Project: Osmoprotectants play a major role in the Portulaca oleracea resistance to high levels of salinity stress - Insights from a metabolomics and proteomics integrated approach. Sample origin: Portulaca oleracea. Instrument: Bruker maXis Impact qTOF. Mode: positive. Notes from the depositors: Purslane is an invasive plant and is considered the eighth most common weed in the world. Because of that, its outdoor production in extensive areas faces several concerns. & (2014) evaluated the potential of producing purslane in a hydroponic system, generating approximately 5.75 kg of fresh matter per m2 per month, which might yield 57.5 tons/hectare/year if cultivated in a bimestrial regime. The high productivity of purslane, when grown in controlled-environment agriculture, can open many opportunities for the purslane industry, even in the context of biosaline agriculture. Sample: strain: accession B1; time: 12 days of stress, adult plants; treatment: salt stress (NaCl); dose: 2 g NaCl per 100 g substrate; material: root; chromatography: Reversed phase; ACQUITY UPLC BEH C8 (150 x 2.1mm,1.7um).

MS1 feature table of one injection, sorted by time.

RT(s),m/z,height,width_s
584,700.8,8.5e2,9
585,452.5,9.2e2,11
585,301.1,2.1e3,3
585,894.3,9.6e2,14
585,1070.8,9.1e2,5
586,307.2,2.3e3,11
586,327.2,1.4e3,7
586,739.9,9.8e2,12
587,856.7,1.3e3,15
587,777.9,9.7e2,17
587,301.1,1.5e3,10
587,491.5,1.3e3,29
588,835.6,1.2e3,14
588,836.3,9.6e2,7
588,430.9,8.6e2,6
588,751.5,8.5e2,9
588,867.6,1.1e3,13
588,1013.2,9.0e2,7
589,362.9,1.5e3,4
589,809.6,8.2e2,5
589,397.3,8.4e2,2
590,285.0,1.8e3,15
590,327.2,1.5e3,7
590,436.5,9.4e2,17
591,984.2,9.5e2,3
591,379.0,8.9e2,3
591,810.1,8.3e2,15
591,489.8,8.4e2,3
592,836.6,1.1e3,19
593,307.2,2.3e3,2
593,430.9,1.1e3,7
593,378.9,1.1e3,78
593,550.6,8.7e2,11
593,623.5,2.4e3,3
593,433.3,1.0e3,21
593,816.9,9.0e2,38
593,316.9,8.2e2,4
594,345.1,1.3e3,22
594,293.2,1.4e3,14
594,339.3,1.0e3,10
